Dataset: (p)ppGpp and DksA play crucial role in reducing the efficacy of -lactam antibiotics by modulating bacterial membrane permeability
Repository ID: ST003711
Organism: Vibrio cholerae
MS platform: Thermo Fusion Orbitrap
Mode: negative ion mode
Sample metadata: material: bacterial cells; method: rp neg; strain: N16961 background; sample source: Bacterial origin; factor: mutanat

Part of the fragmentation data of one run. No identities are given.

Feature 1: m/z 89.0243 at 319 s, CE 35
Ion m/z, INTENSITY %
59.013, 14
66.425, 13
70.537, 12
78.859, 11
79.031, 13
80.491, 12
89.024, 100

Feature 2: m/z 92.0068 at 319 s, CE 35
Ion m/z, INTENSITY %
60.640, 96
65.662, 95
70.689, 96
74.357, 90
80.798, 81
82.560, 100
86.243, 90

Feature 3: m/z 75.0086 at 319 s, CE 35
Ion m/z, INTENSITY %
54.529, 22
63.329, 19
66.878, 27
75.009, 100

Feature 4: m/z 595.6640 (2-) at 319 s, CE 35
Ion m/z, INTENSITY %
60.125, 6
78.959, 41
88.040, 7
111.020, 11
158.925, 25
228.140, 6
272.957, 12
305.018, 10
323.029, 11
381.994, 6
384.984, 14
402.994, 30
403.999, 5
442.195, 13
595.663, 100
603.263, 16
604.268, 6
788.332, 15

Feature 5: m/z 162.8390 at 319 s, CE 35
Ion m/z, INTENSITY %
52.982, 32
53.963, 33
61.988, 75
71.982, 31
97.005, 35
97.112, 31
118.992, 48
162.839, 100

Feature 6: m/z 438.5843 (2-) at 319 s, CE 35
Ion m/z, INTENSITY %
64.003, 21
69.645, 23
74.702, 19
78.959, 100
96.969, 44
111.020, 42
128.035, 64
158.925, 42
173.544, 28
217.788, 19
273.078, 22
288.745, 21
305.145, 22
323.028, 28
401.301, 19
402.994, 39
438.585, 39
444.033, 19

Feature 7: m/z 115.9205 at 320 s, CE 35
Ion m/z, INTENSITY %
50.833, 44
51.857, 42
58.770, 40
61.670, 41
62.751, 46
68.819, 46
73.498, 42
79.679, 50
83.988, 42
94.757, 44
99.925, 100
100.501, 38
115.920, 64

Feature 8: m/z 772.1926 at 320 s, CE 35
Ion m/z, INTENSITY %
61.988, 65
63.928, 39
146.966, 44
167.123, 47
297.049, 100
364.262, 39
596.286, 49
772.196, 41

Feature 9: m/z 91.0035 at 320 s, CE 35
Ion m/z, INTENSITY %
50.743, 89
58.004, 92
60.498, 100

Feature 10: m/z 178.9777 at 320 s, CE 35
Ion m/z, INTENSITY %
51.931, 18
90.998, 100
122.959, 19
134.988, 100
150.953, 19

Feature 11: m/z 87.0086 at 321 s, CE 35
Ion m/z, INTENSITY %
52.449, 100
73.840, 99

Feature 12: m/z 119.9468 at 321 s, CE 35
Ion m/z, INTENSITY %
54.536, 7
60.054, 8
61.267, 7
61.988, 100
82.573, 7
92.851, 8
105.815, 8
110.603, 7

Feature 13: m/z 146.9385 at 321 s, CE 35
Ion m/z, INTENSITY %
61.988, 100

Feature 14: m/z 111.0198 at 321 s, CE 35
Ion m/z, INTENSITY %
98.018, 59
104.127, 57
105.920, 56
111.020, 100

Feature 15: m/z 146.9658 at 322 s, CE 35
Ion m/z, INTENSITY %
61.988, 100

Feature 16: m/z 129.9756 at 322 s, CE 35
Ion m/z, INTENSITY %
61.988, 100

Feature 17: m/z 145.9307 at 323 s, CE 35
Ion m/z, INTENSITY %
61.988, 100
83.050, 39
137.159, 32
139.015, 26
140.097, 29

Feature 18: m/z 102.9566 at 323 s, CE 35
Ion m/z, INTENSITY %
54.749, 82
62.742, 88
68.437, 100
71.289, 91
74.850, 82
80.418, 81
90.899, 76
95.522, 87

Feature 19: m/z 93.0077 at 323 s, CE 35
Ion m/z, INTENSITY %
58.786, 74
59.943, 79
62.105, 74
70.778, 70
71.602, 80
73.865, 68
75.556, 100
80.455, 79
81.986, 75

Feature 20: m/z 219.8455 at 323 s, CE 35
Ion m/z, INTENSITY %
86.866, 64
106.071, 62
119.837, 68
149.976, 100
150.003, 78
150.010, 85
198.896, 66
214.043, 70

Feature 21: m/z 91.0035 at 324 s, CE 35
Ion m/z, INTENSITY %
51.729, 75
54.975, 76
58.362, 79
61.019, 100
66.770, 88
71.720, 83
72.684, 85
74.434, 80
75.867, 73
84.051, 89
84.209, 86

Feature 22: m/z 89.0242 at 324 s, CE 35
Ion m/z, INTENSITY %
69.088, 13
69.999, 16
81.894, 13
89.024, 100

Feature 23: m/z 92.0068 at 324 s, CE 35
Ion m/z, INTENSITY %
52.738, 77
55.900, 89
59.583, 80
59.822, 76
61.482, 100
70.672, 81

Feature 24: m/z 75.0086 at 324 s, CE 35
Ion m/z, INTENSITY %
58.376, 17
62.653, 17
68.264, 16
75.008, 100

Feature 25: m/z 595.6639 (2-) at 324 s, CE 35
Ion m/z, INTENSITY %
66.394, 6
78.959, 50
111.020, 13
123.846, 6
158.925, 33
173.554, 16
256.459, 7
272.956, 11
305.018, 10
323.029, 12
384.984, 13
402.996, 27
442.194, 11
571.013, 7
595.663, 100
603.263, 7
650.415, 8
788.331, 10

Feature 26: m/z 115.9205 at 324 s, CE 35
Ion m/z, INTENSITY %
53.971, 63
73.906, 76
99.925, 79
115.920, 100

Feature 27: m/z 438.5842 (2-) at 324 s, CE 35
Ion m/z, INTENSITY %
56.825, 21
70.126, 19
78.959, 100
95.953, 21
96.969, 27
111.020, 41
128.035, 68
158.925, 40
160.062, 25
173.543, 28
220.005, 21
257.648, 21
289.107, 21
293.610, 28
323.028, 41
402.994, 90
430.930, 21
610.693, 21

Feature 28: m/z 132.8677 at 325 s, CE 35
Ion m/z, INTENSITY %
50.789, 49
51.885, 54
51.971, 60
61.848, 50
73.198, 49
75.513, 50
116.662, 58
132.868, 100

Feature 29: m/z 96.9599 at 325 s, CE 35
Ion m/z, INTENSITY %
50.421, 6
50.585, 7
73.522, 8
78.959, 100
79.957, 46
91.492, 7
96.960, 81

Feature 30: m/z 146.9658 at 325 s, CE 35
Ion m/z, INTENSITY %
61.988, 100

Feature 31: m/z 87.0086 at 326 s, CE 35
Ion m/z, INTENSITY %
56.011, 74
69.388, 87
74.779, 100
75.274, 85
76.710, 70

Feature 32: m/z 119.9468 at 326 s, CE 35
Ion m/z, INTENSITY %
53.092, 8
54.279, 8
60.810, 7
61.988, 100
76.905, 8
79.130, 7
101.860, 7
109.820, 9

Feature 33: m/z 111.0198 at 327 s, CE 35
Ion m/z, INTENSITY %
54.466, 60
79.581, 48
82.163, 63
85.697, 50
98.457, 52
102.842, 55
111.020, 100

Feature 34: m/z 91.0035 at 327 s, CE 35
Ion m/z, INTENSITY %
56.575, 85
56.746, 90
58.152, 81
60.537, 100
60.806, 81
80.937, 90

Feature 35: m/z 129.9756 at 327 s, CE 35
Ion m/z, INTENSITY %
61.988, 100

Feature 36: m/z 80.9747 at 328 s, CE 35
Ion m/z, INTENSITY %
58.387, 100
64.926, 93
68.134, 98
69.486, 83
73.224, 100
74.073, 83
76.713, 100

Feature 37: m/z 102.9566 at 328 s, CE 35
Ion m/z, INTENSITY %
53.650, 82
55.295, 100
57.204, 77
57.604, 79
57.923, 72
66.148, 79
69.316, 81
72.292, 87
81.469, 88
82.376, 85
84.854, 89
97.048, 79

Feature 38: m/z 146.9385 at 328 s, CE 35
Ion m/z, INTENSITY %
61.988, 100

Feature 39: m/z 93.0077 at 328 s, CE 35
Ion m/z, INTENSITY %
51.015, 78
54.024, 79
55.799, 88
56.258, 100
60.259, 96
63.497, 80
66.278, 87
66.479, 86
70.114, 84

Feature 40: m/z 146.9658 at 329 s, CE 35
Ion m/z, INTENSITY %
61.988, 100

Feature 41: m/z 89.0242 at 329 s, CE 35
Ion m/z, INTENSITY %
50.302, 16
51.459, 17
52.774, 14
59.014, 16
71.724, 16
81.463, 16
89.024, 100

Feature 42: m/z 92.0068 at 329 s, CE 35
Ion m/z, INTENSITY %
77.101, 87
85.055, 100
87.980, 90
89.954, 95

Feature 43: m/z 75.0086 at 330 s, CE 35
Ion m/z, INTENSITY %
58.901, 20
65.107, 21
65.586, 19
75.008, 100

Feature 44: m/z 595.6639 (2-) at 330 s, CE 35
Ion m/z, INTENSITY %
59.393, 7
64.366, 6
78.959, 35
96.969, 8
111.020, 12
158.925, 23
159.077, 6
272.957, 13
305.019, 7
323.028, 10
384.985, 14
402.994, 30
431.424, 7
442.194, 12
595.663, 100
603.263, 13
617.235, 8

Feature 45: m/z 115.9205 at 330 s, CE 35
Ion m/z, INTENSITY %
58.651, 74
60.034, 80
61.557, 73
64.346, 83
68.150, 96
77.231, 91
83.442, 76
83.517, 79
84.483, 71
99.925, 83
110.597, 82
115.920, 100

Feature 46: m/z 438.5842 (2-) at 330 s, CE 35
Ion m/z, INTENSITY %
63.097, 21
66.664, 22
75.808, 20
78.959, 100
95.728, 24
96.969, 30
113.907, 20
128.035, 37
158.925, 35
160.061, 23
173.555, 36
323.029, 25
343.936, 20
368.806, 22
369.941, 25
402.995, 53
490.751, 22
519.773, 23

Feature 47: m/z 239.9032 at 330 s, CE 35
Ion m/z, INTENSITY %
62.890, 100
70.046, 84
79.061, 76
82.015, 79
94.927, 81
128.017, 99
222.191, 96

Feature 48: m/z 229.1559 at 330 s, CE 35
Ion m/z, INTENSITY %
90.038, 42
138.965, 68
145.895, 43
167.132, 39
182.954, 100
229.155, 63

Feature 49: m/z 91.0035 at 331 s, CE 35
Ion m/z, INTENSITY %
58.010, 95
61.862, 87
64.484, 74
67.125, 100
89.350, 83

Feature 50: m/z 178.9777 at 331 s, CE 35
Ion m/z, INTENSITY %
90.998, 80
129.840, 16
134.988, 100
141.154, 13
161.806, 15

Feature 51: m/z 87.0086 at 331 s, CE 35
Ion m/z, INTENSITY %
51.095, 71
58.408, 78
60.715, 89
68.475, 77
85.468, 100

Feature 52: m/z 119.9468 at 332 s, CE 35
Ion m/z, INTENSITY %
56.615, 7
58.461, 7
61.988, 100
68.233, 7
69.922, 9
82.800, 8
116.044, 8

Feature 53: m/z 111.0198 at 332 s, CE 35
Ion m/z, INTENSITY %
57.724, 80
58.661, 83
61.309, 100
68.337, 88
73.060, 82
101.210, 88

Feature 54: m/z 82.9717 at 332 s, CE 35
Ion m/z, INTENSITY %
60.398, 83
62.237, 81
63.031, 89
67.818, 91
74.926, 100
77.294, 100

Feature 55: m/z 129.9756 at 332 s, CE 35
Ion m/z, INTENSITY %
61.988, 100

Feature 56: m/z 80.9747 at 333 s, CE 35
Ion m/z, INTENSITY %
54.509, 100
63.479, 77
64.589, 88

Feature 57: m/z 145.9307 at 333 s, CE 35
Ion m/z, INTENSITY %
60.747, 29
61.113, 30
61.988, 100
71.486, 30
88.052, 30
126.688, 26

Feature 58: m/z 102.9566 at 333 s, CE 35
Ion m/z, INTENSITY %
52.027, 85
56.985, 100
63.092, 89
81.026, 84

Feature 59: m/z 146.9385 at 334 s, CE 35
Ion m/z, INTENSITY %
61.988, 100

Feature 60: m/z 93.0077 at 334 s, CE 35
Ion m/z, INTENSITY %
57.514, 76
59.822, 77
64.088, 100
